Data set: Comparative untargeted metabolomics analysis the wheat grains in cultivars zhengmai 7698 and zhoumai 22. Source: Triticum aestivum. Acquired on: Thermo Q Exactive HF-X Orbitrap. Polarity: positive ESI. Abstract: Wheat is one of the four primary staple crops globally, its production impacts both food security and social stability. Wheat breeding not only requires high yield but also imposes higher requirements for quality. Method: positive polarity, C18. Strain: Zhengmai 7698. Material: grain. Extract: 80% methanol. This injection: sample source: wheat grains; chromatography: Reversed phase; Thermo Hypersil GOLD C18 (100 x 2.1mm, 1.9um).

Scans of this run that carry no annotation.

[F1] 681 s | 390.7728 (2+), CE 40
Mass = 57.071,67.055,69.070,71.074,71.086,77.009,81.070,85.102,86.097,95.086,104.107,109.101,125.000,131.019,149.023,149.549,163.016,181.027,184.074,300.951,303.217,304.220,315.238,321.227,322.230,323.227,333.247,335.243,336.245,339.238,340.242,344.243,419.255,478.329,479.332,502.330
relative abundance = 8,3,3,6,4,2,4,3,41,5,5,3,14,3,7,5,16,4,5,5,32,10,2,100,26,5,4,10,2,18,5,3,6,76,16,3

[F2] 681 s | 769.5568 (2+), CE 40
Mass = 107.086,109.102,121.101,125.000,137.000,146.982,163.016,181.027,182.991,184.074,185.077,201.002,300.975,419.258,443.255,478.329,479.337,480.296,486.286,502.329,502.414,503.332,520.332,575.505,628.541,650.442,710.399,721.467,759.586,780.540,781.552,1036.778,1037.780,1054.795,1060.798,1061.794
relative abundance = 2,4,2,34,3,2,26,4,9,61,7,3,9,3,7,35,6,3,3,100,3,19,3,7,4,3,3,3,2,14,5,20,11,2,6,5

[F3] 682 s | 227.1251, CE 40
Mass = 90.977,158.964
relative abundance = 100,20

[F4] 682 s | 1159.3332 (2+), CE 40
Mass = 160.351,180.745,182.244,300.974,317.227,575.501,597.483,598.486,710.296,721.475,722.483,780.551,781.555,782.562,1159.343,1463.054,1538.122,1539.106,1540.119,1642.969
relative abundance = 3,3,3,21,3,6,9,5,7,22,9,100,38,7,6,4,18,16,6,4

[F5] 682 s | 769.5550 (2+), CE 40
Mass = 109.101,121.101,125.000,137.000,163.016,181.027,182.991,184.074,185.077,201.000,300.961,303.217,321.229,419.256,443.256,462.281,478.329,478.408,479.332,480.295,502.329,503.333,520.326,575.504,628.543,711.335,721.468,780.540,781.544,804.540,1036.778,1037.773,1038.773,1054.790,1060.776,1061.775
relative abundance = 4,2,28,2,22,5,7,56,5,2,8,2,2,3,7,2,39,2,7,3,100,17,2,7,3,2,4,15,7,2,21,12,2,2,6,4

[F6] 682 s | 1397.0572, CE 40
Mass = 146.982,300.927,300.990,301.048,715.498,721.480,761.042,780.552,781.549,807.868
relative abundance = 31,35,51,17,14,21,12,100,24,13

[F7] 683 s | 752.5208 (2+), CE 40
Mass = 104.107,109.101,120.966,123.117,124.999,133.102,137.019,143.114,146.982,147.571,152.071,164.008,165.560,184.074,196.559,264.556,300.952,527.650,547.467,569.455,570.456,611.480,693.448,694.448,711.620,752.515,934.917
relative abundance = 1,2,2,1,4,1,1,1,28,1,1,3,1,24,1,1,5,1,3,15,2,2,27,3,2,100,1

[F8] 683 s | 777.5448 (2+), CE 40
Mass = 109.101,125.000,136.932,146.982,154.942,162.947,163.016,180.958,184.073,198.967,210.967,300.970,319.194,337.206,455.183,473.198,478.329,479.332,490.294,502.328,503.334,521.304,575.502,576.508,595.470,649.421,649.921,719.463,760.483,777.549,796.514,920.507,1052.759,1053.758,1076.755,1077.761
relative abundance = 1,3,1,3,1,1,2,1,7,1,1,1,1,1,1,2,4,1,1,5,1,1,1,1,2,3,2,3,1,100,1,1,1,1,1,1

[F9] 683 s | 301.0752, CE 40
Mass = 64.978,86.051,155.884,216.046,216.082,216.116,227.051,245.079,270.981,283.283,287.010,301.078
relative abundance = 2,2,2,3,7,2,2,5,2,3,2,100

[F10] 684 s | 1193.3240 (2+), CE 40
Mass = 240.805,243.900,275.151,300.942,300.986,426.268,471.123,629.599,642.372,710.584,721.473,780.546,781.557,1538.109,1539.109
relative abundance = 15,14,15,65,58,15,14,17,19,25,21,100,46,34,41

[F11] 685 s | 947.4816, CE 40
Mass = 98.060,113.098,124.937,158.981,172.125,232.131,286.991,300.963,308.970,452.061,461.202,710.626,731.553,757.135,879.498,947.486
relative abundance = 6,6,9,6,7,6,100,39,7,6,19,11,7,7,91,11

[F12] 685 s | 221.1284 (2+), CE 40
Mass = 58.066,62.465,74.061,90.977,96.081,136.112,138.091,148.075,160.076,162.128,178.124,192.985,203.156,207.001,221.130,300.976
relative abundance = 20,1,1,68,6,1,9,1,1,3,1,4,1,1,100,2

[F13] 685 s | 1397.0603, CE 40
Mass = 111.053,228.122,294.247,300.826,300.937,300.998,301.055,453.817,510.741,651.241,681.866,715.637,721.473,780.552,781.556,1039.372
relative abundance = 29,25,24,23,100,88,31,32,27,28,31,36,31,93,64,25

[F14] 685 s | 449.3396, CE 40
Mass = 86.097,86.981,90.977,300.961,361.711,415.974,417.233,449.341
relative abundance = 2,1,3,5,1,2,2,100

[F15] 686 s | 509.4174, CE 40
Mass = 65.955,90.977,122.938,137.050,137.946,158.965,213.813,213.839,251.768,268.713,300.972,469.358,477.295,478.303,509.416
relative abundance = 2,8,3,3,3,3,37,9,3,3,12,3,15,3,100

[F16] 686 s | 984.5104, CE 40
Mass = 81.070,146.982,181.139,300.943,300.986,709.980,780.550
relative abundance = 33,26,27,100,96,36,89

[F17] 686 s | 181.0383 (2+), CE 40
Mass = 84.960,102.971,116.986,120.981,125.986,134.997,149.023,163.039,214.166
relative abundance = 100,10,10,2,1,9,4,2,2

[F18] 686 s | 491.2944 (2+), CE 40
Mass = 69.034,69.070,73.029,81.070,83.086,85.029,90.977,91.039,93.070,95.086,97.029,98.976,109.101,110.975,128.986,143.002,147.031,158.997,170.997,189.007,201.008,219.018,219.053,300.974,319.195,320.198,321.210,337.205,339.221,339.290,350.167,350.669,351.175,351.675,355.258,491.295
relative abundance = 2,4,3,6,4,5,4,3,3,4,5,9,4,7,3,3,4,6,8,4,3,3,4,6,21,3,4,15,6,3,29,8,25,5,10,100

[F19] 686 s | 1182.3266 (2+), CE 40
Mass = 198.090,227.932,267.830,275.908,300.969,324.884,365.521,381.028,475.183,478.332,502.325,503.475,587.547,597.485,710.477,710.608,721.472,722.476,780.554,781.552,826.549,1408.097,1584.100,1585.115,1586.114
relative abundance = 11,9,10,9,61,11,10,13,10,12,30,12,14,22,12,21,40,10,100,44,21,13,68,75,35

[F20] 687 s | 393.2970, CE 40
Mass = 67.055,69.071,81.070,83.086,95.086,107.086,157.102,232.930,281.171,300.940,300.982,393.297
relative abundance = 1,1,1,1,1,1,1,1,1,1,1,100

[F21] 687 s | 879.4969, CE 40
Mass = 124.938,142.948,265.008,268.980,286.990,287.995,300.955,305.001,437.204,461.204,710.328,879.496
relative abundance = 6,2,2,6,100,1,4,4,3,6,1,37

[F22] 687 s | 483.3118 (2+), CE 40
Mass = 67.055,69.070,81.070,83.086,85.029,95.086,97.029,97.101,133.035,143.019,155.019,161.030,169.035,173.029,175.046,185.030,187.045,211.064,216.898,245.050,303.217,305.073,321.228,323.244,337.274,339.289,341.255,342.179,342.680,343.186,343.686,351.185,352.191,402.278,451.353,601.519
relative abundance = 36,40,52,27,24,51,41,22,20,53,100,23,25,44,21,27,23,38,44,31,36,29,89,38,38,39,40,85,22,85,34,23,26,21,38,28

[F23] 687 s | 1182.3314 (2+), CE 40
Mass = 163.015,208.427,300.974,478.329,502.327,540.016,574.294,587.550,588.553,597.487,598.480,709.792,709.904,721.478,722.475,780.549,781.556,782.560,826.544,827.540,1530.336,1584.117,1585.121,1586.090,1957.371,1983.978
relative abundance = 10,7,57,9,33,8,9,11,12,19,9,13,10,25,15,100,46,9,16,13,9,62,60,29,11,9

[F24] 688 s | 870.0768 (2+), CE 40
Mass = 125.000,131.002,139.035,158.997,163.016,170.997,184.074,219.018,279.040,293.054,300.945,300.988,319.195,321.049,321.211,337.204,339.221,478.328,502.331,575.508,710.696,717.338,719.347,729.586,758.566,801.449,802.520,867.987,870.072,981.585,982.583,1076.760,1077.761,1078.778,1079.779,1105.563
relative abundance = 20,5,4,7,5,5,100,6,5,8,21,10,18,6,9,12,11,9,9,9,9,7,7,4,17,4,5,4,60,10,5,12,6,10,7,4

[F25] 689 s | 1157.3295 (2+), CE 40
Mass = 162.947,163.016,180.958,181.027,184.074,198.090,198.969,217.767,217.794,300.956,319.194,320.197,337.205,419.257,443.255,478.330,479.334,502.329,503.332,575.507,649.930,650.435,737.447,738.454,777.547,778.043,778.547,779.052,1028.712,1029.204,1053.765,1076.754,1077.757,1157.320,1541.074,2088.928
relative abundance = 8,14,11,3,12,5,7,5,5,3,9,3,5,4,5,17,4,20,7,5,3,3,5,2,11,37,18,2,6,3,3,3,3,100,3,2

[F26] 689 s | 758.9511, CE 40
Mass = 60.082,71.074,86.097,98.985,104.107,125.000,184.073,185.077
relative abundance = 4,2,21,2,2,19,100,3

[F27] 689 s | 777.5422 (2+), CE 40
Mass = 125.000,136.931,146.982,154.942,162.947,163.016,180.957,184.074,192.957,198.968,210.968,300.957,319.195,337.205,443.255,455.188,473.198,478.329,479.333,490.295,502.330,503.332,575.503,595.474,637.420,649.423,649.925,719.462,737.448,777.544,796.515,920.514,1052.757,1053.755,1076.757,1077.760
relative abundance = 26,21,11,15,11,26,19,21,6,9,11,9,24,13,6,15,41,41,8,9,61,11,16,6,9,28,19,16,7,100,9,10,20,9,16,9

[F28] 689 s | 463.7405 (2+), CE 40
Mass = 67.055,69.071,71.086,81.070,83.086,86.097,95.086,109.101,125.000,163.015,236.915,281.273,292.905,300.948,309.624,310.915,313.205,319.195,328.926,337.204,351.979,369.989,425.152,426.157,432.298,433.307,440.738,441.240,443.163,449.150,463.741,478.328,502.329,503.332,575.503,576.509
relative abundance = 31,14,15,29,13,78,32,14,26,26,21,13,20,18,23,62,16,21,26,15,13,36,81,11,23,46,37,15,86,22,100,20,97,24,33,11

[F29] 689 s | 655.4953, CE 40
Mass = 67.055,130.018,237.082,300.943,301.000,317.208,319.193,320.239,337.202,503.073,586.782,655.490
relative abundance = 2,2,2,3,2,3,3,2,2,1,2,100

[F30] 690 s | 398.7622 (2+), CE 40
Mass = 56.966,57.071,71.074,71.086,71.953,81.070,85.102,86.097,87.100,95.086,97.968,98.984,110.976,125.000,128.986,163.016,180.958,181.026,184.074,217.302,270.642,295.194,313.205,314.209,319.195,320.198,331.215,337.205,338.208,351.220,398.760,419.256,478.329,479.333,480.337,502.329
relative abundance = 12,4,8,3,2,2,2,40,2,3,1,2,4,14,2,16,2,3,6,3,2,3,10,1,100,18,2,59,9,4,3,5,67,17,2,3

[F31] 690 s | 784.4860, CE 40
Mass = 60.082,71.074,86.097,87.100,98.985,104.107,124.938,125.000,142.948,146.982,184.034,184.073,185.077,186.077,461.204,462.209,725.495
relative abundance = 4,2,24,1,2,2,12,18,2,2,1,100,3,1,28,2,1

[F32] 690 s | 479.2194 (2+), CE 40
Mass = 67.055,71.074,71.086,81.070,83.086,85.102,86.097,87.100,95.086,98.984,125.000,126.003,136.931,137.000,154.942,163.016,164.019,181.026,184.074,192.889,210.899,298.985,300.084,300.961,309.090,313.205,319.195,337.206,400.947,420.259,456.217,456.719,457.221,463.737,473.129,575.502
relative abundance = 6,14,7,8,4,5,100,24,9,6,39,4,7,4,6,41,11,7,12,6,5,4,10,5,10,5,10,5,5,17,88,33,5,4,6,5

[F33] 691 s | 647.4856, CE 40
Mass = 71.086,71.940,71.945,300.951,313.274,335.219,391.246,456.217,647.485
relative abundance = 1,2,2,1,1,5,2,1,100

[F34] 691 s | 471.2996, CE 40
Mass = 56.966,67.055,71.087,71.953,72.961,81.071,84.960,86.097,90.977,95.087,98.976,112.991,131.002,149.013,163.016,216.838,216.865,220.935,288.923,294.938,313.206,319.195,351.257,352.260,369.268,370.271,383.283,387.278,388.279,392.284,425.293,426.296,427.185,448.230,448.726,471.299
relative abundance = 18,2,1,3,1,2,3,4,5,2,1,4,4,2,1,2,2,3,3,2,3,2,41,4,100,9,9,16,1,2,16,2,5,2,2,24

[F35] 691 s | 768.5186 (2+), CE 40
Mass = 107.086,109.102,125.000,136.931,154.942,163.016,170.058,172.953,182.991,184.074,185.077,210.968,213.331,213.356,228.981,300.966,306.279,319.197,337.207,442.207,455.185,473.198,474.201,478.329,502.330,503.335,575.512,599.504,600.506,758.572,759.576,778.468,779.475,780.540,1036.779,1060.797
relative abundance = 2,3,19,10,7,7,6,3,3,100,5,7,17,4,4,6,10,4,3,3,5,19,5,12,32,3,3,21,8,11,5,27,13,4,7,3

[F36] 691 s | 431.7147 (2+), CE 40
Mass = 67.056,69.072,84.962,136.933,154.942,172.050,172.953,192.889,192.958,210.899,210.968,213.482,228.978,258.590,306.279,319.194,332.227,337.205,348.220,350.237,361.026,362.237,363.240,408.712,409.213,409.715,417.717,418.219,422.709,423.213,424.192,431.715,442.204,455.185,473.126,473.196
relative abundance = 3,3,8,10,10,4,5,4,3,2,7,10,3,3,6,18,3,10,3,8,2,12,3,100,38,6,6,2,11,4,12,39,6,6,4,11

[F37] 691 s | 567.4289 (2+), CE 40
Mass = 81.070,86.097,95.086,98.984,110.975,125.000,163.016,180.957,181.026,184.074,214.246,270.640,282.274,283.284,284.285,295.194,310.311,311.313,312.318,313.206,314.343,319.195,320.198,331.215,337.205,338.209,351.221,360.220,398.762,399.264,419.256,478.329,479.333,502.328,544.259,656.532
relative abundance = 2,31,3,2,2,10,14,2,3,5,8,2,3,5,3,2,2,6,3,7,3,100,14,2,70,9,9,3,31,10,8,93,15,6,2,2

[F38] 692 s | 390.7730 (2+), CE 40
Mass = 55.055,57.071,67.055,69.071,71.074,71.086,77.009,81.070,83.086,86.097,95.086,104.107,125.000,131.019,149.023,149.549,163.016,181.027,184.074,300.963,303.217,304.220,315.238,321.228,322.230,323.227,333.248,335.244,336.246,339.239,340.241,344.243,419.255,478.329,479.333,502.329
relative abundance = 3,7,4,3,6,6,3,6,2,40,6,4,15,3,7,4,15,3,6,7,32,9,3,100,26,6,5,12,3,17,5,3,4,83,18,4

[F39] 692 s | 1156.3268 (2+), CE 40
Mass = 162.947,163.016,180.958,181.027,184.074,198.089,198.968,216.081,319.194,337.206,419.253,443.254,459.220,478.328,479.331,502.329,503.333,575.504,576.511,605.199,649.420,649.924,737.442,738.448,777.543,778.044,778.547,796.519,869.586,1028.197,1028.705,1029.202,1052.752,1053.766,1076.767,1156.330
relative abundance = 10,21,15,3,15,8,8,8,13,9,6,5,3,24,6,38,10,6,3,3,6,5,6,3,44,41,15,4,3,6,8,5,5,3,4,100

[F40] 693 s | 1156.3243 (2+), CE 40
Mass = 162.947,163.015,180.958,181.026,184.073,198.089,198.968,300.959,319.194,337.207,419.254,443.256,478.329,479.331,502.251,502.329,503.330,575.503,649.423,649.915,737.441,777.543,778.044,778.548,796.514,833.974,869.072,1028.201,1028.707,1029.207,1052.758,1076.757,1077.758,1156.327,1157.828,1540.076
relative abundance = 9,22,15,4,17,8,10,10,13,7,4,5,24,5,3,35,8,6,7,7,6,44,38,16,4,4,3,5,7,3,7,4,4,100,13,4
